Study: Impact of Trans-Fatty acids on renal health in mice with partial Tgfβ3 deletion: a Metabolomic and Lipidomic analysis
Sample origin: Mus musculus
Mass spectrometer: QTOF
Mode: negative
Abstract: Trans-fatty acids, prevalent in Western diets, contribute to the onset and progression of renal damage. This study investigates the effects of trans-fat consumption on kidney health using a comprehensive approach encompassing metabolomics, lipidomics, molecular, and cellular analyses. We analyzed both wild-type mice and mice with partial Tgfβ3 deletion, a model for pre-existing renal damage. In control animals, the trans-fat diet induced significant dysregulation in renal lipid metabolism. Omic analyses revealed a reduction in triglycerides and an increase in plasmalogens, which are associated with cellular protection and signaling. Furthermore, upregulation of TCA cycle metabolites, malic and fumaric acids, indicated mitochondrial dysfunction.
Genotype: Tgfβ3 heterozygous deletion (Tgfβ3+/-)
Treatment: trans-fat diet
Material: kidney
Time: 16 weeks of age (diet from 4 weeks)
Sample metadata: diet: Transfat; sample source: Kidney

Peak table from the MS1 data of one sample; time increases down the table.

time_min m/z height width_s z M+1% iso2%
29.79 175.961 2.2e3 543 - - -
29.79 376.950 8.8e2 33 - - -
29.80 207.920 1.2e3 69 - - -
29.82 213.916 1.4e3 313 - - -
29.82 188.942 1.2e3 19 - - -
29.84 878.087 9.4e2 202 - - -
29.84 376.926 9.1e2 34 - - -
29.84 507.875 9.0e2 16 - - -
29.85 447.973 1.9e3 191 - - -
29.87 275.904 1.6e3 491 - - -
29.87 233.942 9.5e2 7 - - -
29.89 339.988 1.2e3 239 - - -
29.92 336.872 1.1e3 11 - - -
29.92 306.910 1.0e3 8 - - -
29.92 643.847 8.7e2 9 - - -
29.94 421.841 1.1e3 137 - - -
29.94 95.953 1.0e3 106 - - -
29.94 272.866 9.1e2 24 - - -
29.95 172.868 1.6e3 136 - - -
29.95 170.911 9.4e2 76 - - -
29.95 131.996 9.3e2 17 - - -
29.97 219.931 1.3e3 219 - - -
29.97 392.879 9.1e2 19 - - -
29.97 458.862 8.7e2 7 - - -
29.99 384.864 8.6e2 11 - - -
30.00 191.930 1.1e3 16 - - -
30.02 258.982 1.5e3 226 - - -
30.02 184.920 1.1e3 50 - - -
30.04 131.968 1.1e3 59 - - -
30.04 512.969 9.5e2 64 - - -
30.04 666.836 9.1e2 15 - - -
30.05 299.934 2.2e3 291 - - -
30.05 188.933 1.3e3 8 - - -
30.05 508.874 1.2e3 122 - - -
30.07 294.890 1.0e3 9 - - -
30.07 533.020 9.5e2 202 - - -
30.07 572.962 9.4e2 30 - - -
30.10 340.204 1.0e3 82 - - -
30.10 108.989 9.5e2 13 - - -
30.12 390.875 8.7e2 15 - - -
30.14 371.901 8.9e2 46 - - -
30.14 291.886 8.7e2 22 - - -
30.15 406.861 2.0e3 702 - - -
30.17 680.057 1.1e3 306 - - -
30.17 134.988 1.1e3 19 - - -
30.17 162.933 8.7e2 43 - - -
30.19 522.965 1.1e3 10 - - -
30.19 305.861 9.0e2 8 - - -
30.20 99.946 1.9e3 692 - - -
30.20 178.977 1.1e3 8 - - -
30.20 225.897 9.7e2 55 - - -
30.22 188.947 1.7e3 34 - - -
30.22 178.993 1.2e3 128 - - -
30.22 181.992 9.3e2 25 - - -
30.24 160.976 2.0e3 12 - - -
30.25 246.938 8.8e2 10 - - -
30.27 117.936 1.2e3 85 - - -
30.29 151.895 1.2e3 19 - - -
30.29 730.050 9.4e2 149 - - -
30.30 375.951 2.7e3 191 - - -
30.30 688.949 2.1e3 457 - - -
30.30 255.010 1.6e3 195 - - -
30.30 191.930 1.0e3 7 - - -
30.32 166.924 1.3e3 238 - - -
30.32 152.979 1.2e3 227 - - -
30.32 264.999 1.2e3 21 - - -
30.32 276.897 9.1e2 9 - - -
30.34 195.948 8.9e2 4 - - -
30.34 164.979 8.7e2 19 - - -
30.37 225.897 1.0e3 105 - - -
30.37 666.837 1.0e3 60 - - -
30.39 180.903 2.3e3 14 - - -
30.39 122.932 1.9e3 371 - - -
30.39 293.987 1.4e3 196 - - -
30.39 260.916 1.1e3 64 - - -
30.39 376.949 9.0e2 7 - - -
30.39 173.909 8.9e2 46 - - -
30.40 306.912 1.3e3 50 - - -
30.40 256.894 9.2e2 39 - - -
30.40 363.929 8.7e2 40 - - -
30.40 321.893 8.7e2 8 - - -
30.42 262.859 2.4e3 701 - - -
30.42 236.928 1.1e3 51 - - -
30.42 250.145 9.7e2 59 - - -
30.42 411.880 8.9e2 34 - - -
30.44 294.993 2.8e3 306 - - -
30.44 355.029 2.0e3 281 - - -
30.44 309.860 9.6e2 179 - - -
30.44 367.904 8.9e2 54 - - -
30.45 160.976 2.0e3 4 - - -
30.45 180.913 1.8e3 60 - - -
30.45 97.946 8.8e2 25 - - -
30.47 180.900 2.7e3 98 - - -
30.47 329.958 9.6e2 66 - - -
30.47 990.943 9.4e2 232 - - -
30.47 308.860 8.6e2 51 - - -
30.50 254.935 2.5e3 287 - - -
30.52 165.040 9.6e2 9 - - -
30.52 351.905 9.3e2 8 - - -
30.54 209.927 2.1e3 257 - - -
